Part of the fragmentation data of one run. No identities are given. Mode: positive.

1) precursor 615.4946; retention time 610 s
strong (>30%): 615.4971
medium (5-30%): 97.0963 98.0604 104.1074 118.0828 119.0883 126.0646 166.1087 168.0676 169.1052 186.0759 189.1109 193.2004 230.2514 245.1813 247.0836 264.2711 273.2152 283.2667 335.2668 337.2742 354.3408 359.2639 439.3479 481.5216 587.7606 612.6074 613.4414

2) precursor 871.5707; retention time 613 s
strong (>30%): 184.0741 593.2748 594.2741 871.5696
medium (5-30%): 155.1098 185.0786 193.1588 207.1219 227.2053 235.2306 253.0707 255.2321 256.0116 284.3027 394.2173 409.2289 466.5425 468.4078 533.2424 580.4626 587.8854 591.5092 592.2758 607.5573 689.6600 855.6923 868.6657 869.6896

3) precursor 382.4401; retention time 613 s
strong (>30%): 382.4435
medium (5-30%): 94.0665 97.1068 105.0608 107.0827 121.0989 124.0833 130.1656 137.1328 144.1025 147.1204 151.1154 167.0152 205.1609 207.1648 214.2580 247.2428 255.1503 265.2680 296.2573 309.2195 321.3181 324.3217 339.1541 339.3421 349.3335 350.3145 367.3415

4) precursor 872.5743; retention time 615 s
strong (>30%): 184.0750 533.2557 593.2747 594.2742 872.5748
medium (5-30%): 121.0641 132.0984 133.0850 171.1172 207.9956 227.2392 247.1713 255.2682 260.2115 271.2410 274.1197 277.1427 313.2756 339.2901 396.7874 433.2323 471.3688 575.4171 591.5211 592.2667 610.4230 688.6382 689.6469

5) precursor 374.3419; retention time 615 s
strong (>30%): 150.0908 151.0953 374.3384
medium (5-30%): 82.0675 86.0974 105.0284 105.0691 106.0863 119.0842 121.1057 123.0517 123.0781 143.0833 144.0813 152.1168 162.0639 162.1322 176.1459 177.1264 183.9935 193.1205 197.1859 209.1815 229.1190 246.1880 269.2615 319.1277 372.3621

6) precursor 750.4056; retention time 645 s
strong (>30%): 184.0735 605.5518 709.3797 710.3845 711.3786
medium (5-30%): 86.0937 107.0837 129.0931 183.2123 185.0751 266.2488 267.2609 309.1991 606.5546 607.5591 709.4955 712.3828 747.6052 748.5765 750.3958
weak (<5%): 98.1019 101.0694 126.1067 128.0563 133.0873 138.0540 164.0055 577.5267

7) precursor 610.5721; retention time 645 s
strong (>30%): 184.0730 264.2676 282.2783
medium (5-30%): 99.0780 104.1059 109.0998 133.1033 144.1099 178.1172 197.1914 203.1393 223.0634 237.2567 250.2894 252.2692 264.2125 265.2716 283.2629 311.2942 313.2725 330.9860 337.2705 389.4411 425.3996 426.4018 480.5108 495.5399 595.5601

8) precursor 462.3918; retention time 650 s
strong (>30%): 462.3928
medium (5-30%): 83.0610 97.1044 108.0796 109.1059 124.0928 129.0954 135.1160 137.1633 158.0703 173.1280 189.1686 193.1647 207.2196 221.1853 226.2545 242.2831 245.2066 259.2282 307.2589 394.3382 420.3439 421.3532 441.3090 457.6599 459.4255 460.2278 460.3247

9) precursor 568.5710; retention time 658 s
strong (>30%): 264.2683 284.3017 568.5775
medium (5-30%): 113.1004 121.1030 124.0370 130.1613 131.1611 132.1011 138.1335 166.1765 223.0753 268.2614 280.2646 282.2786 283.2676 285.2964 298.3039 310.3747 312.3286 451.4215 507.5653 520.5812 523.4494 530.5291 550.5517 566.5674 566.6200

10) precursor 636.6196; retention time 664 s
strong (>30%): 264.2689 265.2724 282.2815
medium (5-30%): 109.1050 124.0836 137.0982 187.0394 227.1974 247.2153 251.2540 252.2685 262.2524 266.2702 267.8081 283.2647 288.2013 309.2788 310.2812 313.2145 320.3362 335.2274 337.2788 600.6005 618.6176 619.6224 632.5741 633.5782 634.5359

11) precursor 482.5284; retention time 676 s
strong (>30%): 480.5134 482.5286
medium (5-30%): 254.2847 255.2875 258.2795 282.3141 464.5154
weak (<5%): 85.0986 86.1009 88.0747 226.2516 228.2359 230.2440 231.2536 241.2179 241.2719 256.2603 258.1883 268.2969 286.3072 287.3160 292.0944 305.2162 318.0270 447.4191 465.5228 466.5384 480.4223

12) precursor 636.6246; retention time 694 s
strong (>30%): 264.2688
medium (5-30%): 121.0660 123.1153 143.0829 195.1057 211.1982 250.2518 251.2565 252.2701 253.2685 262.2545 263.9955 264.3051 265.2729 282.2787 282.3318 283.2626 283.3448 284.2682 292.3015 309.2799 310.2802 337.3153 588.5986 601.5990 618.6249 633.6034 634.5830

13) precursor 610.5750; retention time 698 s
strong (>30%): 283.2639 284.2654 610.5801
medium (5-30%): 68.9749 95.0853 118.0579 124.0855 125.1371 126.0998 139.0740 149.0891 155.1816 173.0962 255.2361 257.2439 264.2665 268.2989 282.2799 311.2985 339.2850 425.3944 441.4291 477.4337 482.5272 547.4178 566.4347 566.7328 607.6014

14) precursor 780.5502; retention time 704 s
strong (>30%): 184.0723
medium (5-30%): 86.1010 101.0694 107.0836 124.9952 132.1030 136.1176 141.0952 147.1153 185.0744 194.1964 214.1613 255.1665 283.2549 289.2548 293.2102 311.2892 343.2227 380.2615 397.1913 593.4564 599.5002 605.6585 639.4897 639.6299 725.5059 776.6217 780.5573

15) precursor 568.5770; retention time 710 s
strong (>30%): 568.5831
medium (5-30%): 103.0959 110.0975 115.1070 153.0522 153.1654 174.1468 184.0554 207.1165 245.2344 250.1209 252.2749 254.2861 255.2873 264.2286 264.2664 265.1601 270.3153 282.2808 283.3170 307.3005 311.2968 312.2939 487.4371 520.1866 550.5299 552.5466 566.6259

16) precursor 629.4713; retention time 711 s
strong (>30%): 264.2687 627.5576 629.4769
medium (5-30%): 89.1094 124.0869 139.1116 169.0484 212.2428 223.1286 231.1693 242.1220 269.1660 272.1649 293.2135 313.2774 331.1812 364.3147 374.2385 408.3893 429.3969 465.4060 522.5010 583.5099 586.5759 612.6693 626.3144 627.2998 627.6207

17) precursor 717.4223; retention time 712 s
strong (>30%): 184.0738 497.2764
medium (5-30%): 122.1005 171.1349 185.0784 230.9906 264.2740 283.2811 307.2126 311.2920 362.9644 452.2779 482.5285 498.2835 499.2795 573.4885 574.4796 575.4786 576.7897 579.5233 605.5441 606.5557 654.4456 696.6091 713.6583 714.5560 715.4808 717.4118

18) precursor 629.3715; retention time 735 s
strong (>30%): 629.3777
medium (5-30%): 105.0324 107.0856 124.1167 128.1057 139.1468 161.1363 226.1526 264.2706 282.2856 283.2784 314.2210 315.2260 333.2064 337.2864 341.3015 419.3604 496.2687 496.3289 517.2117 582.5175 583.5009 592.4930 612.5562 626.5333 627.3994 627.5261 627.6531

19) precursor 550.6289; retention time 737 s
strong (>30%): 264.2680 508.5446 509.5444 550.6259
medium (5-30%): 95.0485 101.0732 111.1155 147.1369 149.1336 161.1337 182.0005 252.2761 264.1410 268.2924 269.3028 272.1581 281.2442 286.3207 307.2652 308.1404 311.3134 389.3840 413.3934 453.8059 488.5122 499.4644 508.5990 510.5610

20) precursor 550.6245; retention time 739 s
strong (>30%): 252.2720 264.2676 508.5488 550.6288
medium (5-30%): 101.0706 109.0986 125.1042 137.0585 163.1512 165.1658 177.0999 196.1432 249.1975 254.2435 256.2653 264.0122 282.2802 298.2749 298.3435 375.3586 396.2491 489.4762 505.4849 506.5017 508.4792 509.5453 532.5448 536.5024

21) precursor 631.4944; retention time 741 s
strong (>30%): 313.2771 339.2967 629.3739 631.4878
medium (5-30%): 92.0570 99.1184 104.0690 123.0957 125.0686 128.0698 135.0783 145.1067 175.0899 191.1339 226.1079 246.2160 252.2632 259.2281 264.2807 282.2891 417.4131 507.4175 576.5167 585.4742 586.5226 628.5710 629.4931 629.5479

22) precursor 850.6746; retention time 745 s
strong (>30%): 850.6796
medium (5-30%): 133.0897 139.0556 164.0081 175.1317 184.0710 203.1763 321.1693 348.1534 350.3972 390.1949 398.3851 412.2917 429.3316 441.2715 449.2535 492.3255 507.3641 662.6180 668.5995 684.3369 684.4305 700.1995 707.6040 782.5446 792.5840 846.6381 848.5731

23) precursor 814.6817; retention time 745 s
strong (>30%): 184.0731
medium (5-30%): 185.0736 186.0755 191.1010 252.2652 264.2693 265.2898 272.2571 325.0998 333.1343 339.2538 353.2720 385.2866 386.2001 604.6594 616.6052 628.5110 631.5246 633.8546 634.6158 671.5846 673.6132 715.4142 766.7659 796.6586 797.6710 812.5181 812.6762

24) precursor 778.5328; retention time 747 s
strong (>30%): 146.9821 184.0725 719.4571 778.5426
medium (5-30%): 81.0709 101.0672 121.1033 125.0951 185.0696 188.0653 227.1310 240.2725 298.2725 299.1176 307.2617 322.2096 355.0668 447.3291 573.4985 574.5068 577.5523 625.5181 632.5776 633.5879 633.6743 636.5936 739.4841 775.5734

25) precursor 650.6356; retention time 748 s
strong (>30%): 264.2679
medium (5-30%): 77.0412 221.1900 252.2612 262.2560 265.2715 282.2805 345.1425 605.5433 647.6211
weak (<5%): 110.1199 127.1059 137.0974 143.0849 147.1147 193.1609 195.0163 238.1657 265.3199 286.3062 309.2780 335.3383 337.2642 339.7756 486.3732 589.5281 597.6060 618.5028

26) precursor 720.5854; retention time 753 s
strong (>30%): 184.0734
medium (5-30%): 81.0476 98.9836 125.0882 150.1351 165.1602 195.1000 203.1727 211.2067 230.1212 241.1759 325.2097 349.2174 419.2576 482.5264 508.5539 518.4094 577.5297 586.4348 605.5572 617.4645 677.5341 717.3588 717.5359 718.5249 718.5750 718.6205 720.5772

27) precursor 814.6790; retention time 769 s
strong (>30%): 184.0737
medium (5-30%): 146.9804 147.9846 186.0862 193.1342 203.0883 207.9991 212.0170 227.1972 229.1459 252.2712 264.2707 265.2708 266.2922 282.2757 339.2861 364.1593 370.3878 534.3038 615.3540 616.6033 617.6069 634.6081 635.6160 674.6364 674.7191 797.6695 810.6176

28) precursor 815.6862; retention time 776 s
strong (>30%): 184.0728
medium (5-30%): 111.0296 207.9982 264.2692 278.3184 282.2749 604.6200 616.6047 632.6829 634.6064 652.6172 673.6127 676.6478 798.6510 815.6823
weak (<5%): 44.9767 185.0736 215.1426 250.2495 264.3027 371.3712 410.3599 515.3947 618.6115 633.5532 677.6595 797.6775 811.5939

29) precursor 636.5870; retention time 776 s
strong (>30%): 264.2715 265.2717 283.2638 284.2654 286.3141 309.2795 602.5752
medium (5-30%): 80.0202 101.0722 151.1546 252.2673 269.2898 281.2810 282.2817 305.2442 309.3351 310.2810 311.2967 312.3174 341.3102 366.3129 405.3218 439.3811 508.5399 509.5514 627.6679 634.5505 634.5916

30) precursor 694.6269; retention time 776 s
strong (>30%): 568.3339 694.6312
medium (5-30%): 101.0733 137.1305 149.0941 173.1173 185.0745 201.1692 221.0873 239.0909 253.2141 263.1954 279.2743 333.3151 391.8412 455.2045 511.2858 534.3905 567.3146 580.7407 589.5690 609.4062 623.3812 632.6329 650.5775 652.5833 691.5236 692.6215

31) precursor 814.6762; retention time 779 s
strong (>30%): 184.0727 616.5992
medium (5-30%): 86.0946 87.0443 125.0020 146.9809 154.0721 185.0773 207.9968 250.2466 257.0771 264.2672 265.2814 356.3121 519.4117 588.3637 599.5017 605.5953 617.6010 618.6138 619.6219 634.6216 635.6221 675.5921 676.6310 797.6545 810.5096 810.5599

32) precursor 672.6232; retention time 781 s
strong (>30%): 672.6227
medium (5-30%): 96.0510 104.0687 124.0863 149.0890 153.0986 165.0912 166.1351 205.2009 207.1217 235.1664 255.2327 282.2683 283.2654 313.7238 342.1366 355.1826 437.3662 445.3172 458.3861 466.5294 510.4028 562.4626 565.5169 574.5103 626.5770 652.6190 653.0482

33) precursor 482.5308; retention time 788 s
strong (>30%): 482.5287
medium (5-30%): 226.2535 230.2496 240.2630 254.2835 255.2899 282.3149 283.3151 286.3194 464.5177 465.5195 480.5485
weak (<5%): 81.0674 86.0954 99.0807 137.0980 152.0700 193.1193 201.7617 226.2880 227.0502 247.2305 256.2625 258.2797 344.3799 396.4467 408.4750 423.4285

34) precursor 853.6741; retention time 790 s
strong (>30%): 579.5274 670.6121 794.5983 795.6080 796.6047 850.6697 851.6637 853.6704
medium (5-30%): 86.0942 118.0902 133.0893 184.0735 228.2074 240.0935 249.1339 263.1917 510.5641 577.5227 591.5318 632.2667 671.6149 784.4774 785.4886 790.5471 792.5861 793.6187 797.6097 850.4786

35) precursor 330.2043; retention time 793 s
strong (>30%): 124.0865 148.0879 165.1131
medium (5-30%): 61.9381 79.8835 83.0618 91.0585 105.0522 107.0569 107.0714 108.0424 113.0738 121.0730 121.0948 125.0709 131.0907 148.1928 149.0732 166.1023 174.0655 189.1132 205.1626 207.1310 212.0722 230.1420 231.1354 231.1606 267.1287

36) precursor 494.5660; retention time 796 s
strong (>30%): 494.5668
medium (5-30%): 112.0859 153.1261 167.0129 182.8761 185.0141 207.1280 222.0582 224.1306 230.9339 234.0801 242.2862 257.9559 267.1578 270.3077 271.1757 271.9717 295.0479 391.0198
weak (<5%): 184.0824 216.9135 288.2923 305.0780 321.9177 333.2430 344.9450 432.9926 447.0945

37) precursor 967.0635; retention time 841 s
strong (>30%): 922.0040 923.0137
medium (5-30%): 98.9913 137.0112 137.0415 618.3328 631.2161 637.2634 656.8412 658.6868 662.2167 663.8034 680.6745 692.7252 695.8573 712.7487 731.7879 733.1920 749.5916 790.6739 802.1738 879.0060 920.9852 921.8541 922.1801 922.2827 925.8417 927.9175

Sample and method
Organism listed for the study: Homo sapiens
Mass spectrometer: maXis
This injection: food sample: FF13; material: fermented food
Title: CF Sputum vs. Food
